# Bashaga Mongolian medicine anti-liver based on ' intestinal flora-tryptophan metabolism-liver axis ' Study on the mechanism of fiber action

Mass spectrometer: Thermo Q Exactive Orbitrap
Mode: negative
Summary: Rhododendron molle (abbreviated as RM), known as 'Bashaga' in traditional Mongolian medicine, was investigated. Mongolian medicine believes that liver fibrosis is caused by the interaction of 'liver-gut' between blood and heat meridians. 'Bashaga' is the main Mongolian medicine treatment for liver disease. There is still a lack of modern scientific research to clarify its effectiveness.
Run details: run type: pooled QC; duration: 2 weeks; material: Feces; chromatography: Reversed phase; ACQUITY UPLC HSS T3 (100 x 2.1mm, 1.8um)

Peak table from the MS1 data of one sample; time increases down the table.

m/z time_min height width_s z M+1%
435.905 11.55 6.9e4 26 - -
163.917 11.55 6.5e4 15 - -
671.525 11.55 3.4e4 17 - -
371.861 11.59 2.2e5 30 - -
456.839 11.59 1.5e5 101 - -
286.884 11.59 1.4e5 30 - -
155.865 11.59 1.2e5 26 - -
299.931 11.59 8.7e4 13 - -
328.830 11.59 5.9e4 6 - -
544.834 11.59 5.4e4 13 - -
356.956 11.59 2.6e4 30 - -
129.012 11.59 2.5e4 17 - -
266.985 11.62 4.1e4 15 - -
202.862 11.62 2.6e4 19 - -
593.478 11.66 1.5e5 11 1 53
582.236 11.66 3.5e4 9 - -
691.387 11.66 3.2e4 17 - -
253.794 11.69 3.6e5 26 - -
255.791 11.69 3.0e5 15 - -
254.794 11.69 1.1e5 9 - -
594.967 11.69 1.1e5 11 - -
256.791 11.69 6.9e4 9 - -
676.440 11.69 6.4e4 11 - -
245.002 11.69 6.1e4 45 - -
493.768 11.69 5.5e4 15 - -
604.218 11.69 5.1e4 13 - -
663.357 11.69 4.8e4 9 - -
251.799 11.69 4.6e4 13 - -
220.846 11.69 3.7e4 17 - -
235.820 11.73 3.3e5 47 - -
397.814 11.73 1.2e5 15 - -
314.834 11.73 6.4e4 24 - -
408.791 11.73 6.1e4 19 - -
200.851 11.73 5.8e4 36 - -
495.315 11.73 5.3e4 19 - -
652.745 11.73 5.2e4 21 - -
480.286 11.73 5.0e4 36 - -
457.369 11.73 4.8e4 6 - -
238.835 11.73 4.1e4 11 - -
332.932 11.73 4.0e4 62 - -
397.332 11.76 5.5e5 9 1 26
519.241 11.76 1.9e5 19 1 34
232.825 11.76 1.6e5 32 - -
244.848 11.76 9.1e4 30 - -
485.282 11.76 8.5e4 32 1 49
407.189 11.76 6.8e4 13 - -
362.714 11.76 6.0e4 13 - -
571.436 11.76 4.7e4 13 - -
423.348 11.80 5.3e5 11 1 23
906.852 11.80 2.5e5 9 - -
904.855 11.80 2.0e5 9 - -
449.363 11.80 1.6e5 9 - -
908.848 11.80 1.3e5 13 - -
902.856 11.80 1.0e5 9 - -
368.937 11.80 9.8e4 15 - -
574.455 11.80 5.8e4 9 - -
195.810 11.80 5.2e4 9 - -
360.715 11.80 4.9e4 24 - -
163.025 11.80 4.5e4 11 - -
166.934 11.80 4.1e4 13 - -
238.815 11.80 3.6e4 34 - -
532.925 11.84 4.8e5 19 1 10
366.940 11.84 2.8e5 17 - -
558.924 11.84 1.8e5 17 - -
369.174 11.84 9.9e4 9 - -
521.257 11.84 6.0e4 11 - -
560.921 11.84 4.7e4 17 - -
200.885 11.87 4.0e4 15 - -
525.325 11.94 1.5e5 11 1 31
669.310 11.94 1.4e5 6 - -
527.304 11.94 6.6e4 9 - -
123.901 11.94 5.4e4 13 - -
173.925 11.94 4.3e4 15 - -
351.962 11.94 3.2e4 32 - -
223.798 11.98 1.4e5 6 - -
243.912 11.98 9.9e4 26 - -
221.800 11.98 9.2e4 9 - -
566.277 11.98 7.5e4 24 1 43
163.907 11.98 5.3e4 13 - -
225.825 11.98 4.6e4 6 - -
353.200 12.05 1.3e5 11 - -
505.263 12.05 1.1e5 11 - -
511.273 12.09 1.1e5 13 - -
620.835 12.09 3.2e4 24 - -
517.226 12.16 1.3e5 13 - -
397.168 12.16 1.1e5 6 - -
382.221 12.16 1.1e5 11 - -
144.019 12.16 7.6e4 34 - -
479.154 12.16 6.9e4 9 - -
173.965 12.16 6.4e4 53 - -
158.035 12.16 4.5e4 38 - -
365.231 12.16 4.4e4 13 - -
507.314 12.16 4.4e4 17 - -
220.948 12.19 2.7e5 36 - -
390.904 12.19 9.1e4 30 - -
118.003 12.19 7.4e4 32 - -
362.714 12.19 4.0e4 17 - -
467.843 12.19 3.9e4 6 - -
129.935 12.19 3.4e4 30 - -
250.891 12.23 1.2e5 43 - -
502.850 12.23 8.3e4 19 - -
552.898 12.23 8.0e4 26 - -
535.857 12.23 6.9e4 36 - -
305.926 12.23 5.9e4 23 - -
131.035 12.23 5.5e4 26 - -
114.008 12.23 5.1e4 19 - -
573.858 12.23 4.8e4 38 - -
322.894 12.23 4.4e4 26 - -
295.923 12.23 4.2e4 13 - -
145.014 12.23 4.1e4 36 - -
672.804 12.23 4.1e4 47 - -
575.467 12.23 4.1e4 23 - -
133.998 12.23 3.9e4 28 - -
136.014 12.23 3.8e4 36 - -
241.899 12.27 1.2e5 21 - -
511.310 12.27 8.1e4 13 - -
195.905 12.27 6.2e4 13 - -
560.859 12.27 5.3e4 32 - -
180.890 12.27 5.2e4 13 - -
243.995 12.27 4.0e4 23 - -
190.937 12.27 2.2e4 15 - -
741.808 12.30 3.6e5 38 - -
826.786 12.30 2.6e5 25 - -
417.873 12.30 7.6e4 41 - -
645.836 12.30 7.5e4 15 - -
243.916 12.30 6.9e4 32 - -
109.003 12.30 6.7e4 34 - -
403.903 12.30 6.5e4 15 - -
161.884 12.30 6.3e4 17 - -
244.001 12.30 6.3e4 28 - -
279.009 12.30 5.8e4 17 - -
668.473 12.30 5.5e4 26 - -
236.979 12.30 5.2e4 21 - -
236.851 12.30 5.0e4 15 - -
143.921 12.30 4.0e4 25 - -
656.831 12.34 5.4e5 51 - -
244.896 12.34 4.8e5 41 - -
182.918 12.34 4.6e5 9 - -
226.909 12.34 4.5e5 13 - -
126.904 12.34 3.6e5 30 - -
216.880 12.34 3.5e5 9 - -
137.023 12.34 3.0e5 9 - -
115.915 12.34 2.3e5 19 - -
326.834 12.34 2.2e5 32 - -
356.047 12.34 2.0e5 9 - -
247.899 12.34 1.9e5 34 - -
184.914 12.34 1.9e5 13 - -
137.009 12.34 1.8e5 49 - -
911.764 12.34 1.8e5 26 - -
186.905 12.34 1.8e5 28 - -
328.052 12.34 1.7e5 11 - -
141.020 12.34 1.6e5 34 - -
218.876 12.34 1.6e5 9 - -
148.969 12.34 1.6e5 68 - -
235.843 12.34 1.5e5 34 - -
221.874 12.34 1.5e5 17 - -
253.144 12.34 1.4e5 17 - -
228.904 12.34 1.4e5 17 - -
193.086 12.34 1.4e5 13 - -
365.902 12.34 1.3e5 53 - -
165.916 12.34 1.3e5 9 - -
196.026 12.34 1.3e5 30 - -
573.452 12.34 1.3e5 23 1 46
132.867 12.34 1.1e5 11 - -
159.886 12.34 1.1e5 19 - -
130.928 12.34 1.1e5 9 - -
221.081 12.34 1.0e5 9 - -
996.739 12.34 9.9e4 23 - -
363.987 12.34 9.6e4 9 - -
146.035 12.34 8.8e4 9 - -
223.872 12.34 8.7e4 9 - -
237.839 12.34 8.2e4 15 - -
264.944 12.34 7.3e4 13 - -
506.204 12.34 7.0e4 11 - -
202.928 12.34 6.9e4 11 - -
176.046 12.34 6.9e4 11 - -
636.448 12.34 6.7e4 21 - -
233.154 12.34 6.7e4 21 - -
130.040 12.34 6.5e4 9 - -
195.997 12.34 6.5e4 15 - -
207.914 12.34 6.4e4 13 - -
155.035 12.34 6.4e4 13 - -
149.009 12.34 6.1e4 11 - -
237.061 12.34 4.1e4 13 - -
232.881 12.34 3.2e4 13 - -
164.009 12.34 2.8e4 19 - -
167.931 12.34 2.7e4 30 - -
124.954 12.34 2.7e4 21 - -
435.906 12.34 2.3e4 21 - -
180.989 12.34 2.3e4 30 - -
161.009 12.37 4.6e5 30 - -
327.290 12.37 3.2e5 8 - -
169.015 12.37 2.0e5 32 - -
580.989 12.37 1.3e5 8 - -
249.997 12.37 1.3e5 77 - -
107.955 12.37 1.2e5 28 - -
139.928 12.37 1.1e5 21 - -
147.962 12.37 9.9e4 30 - -
587.827 12.37 8.8e4 30 - -
243.882 12.37 8.1e4 19 - -
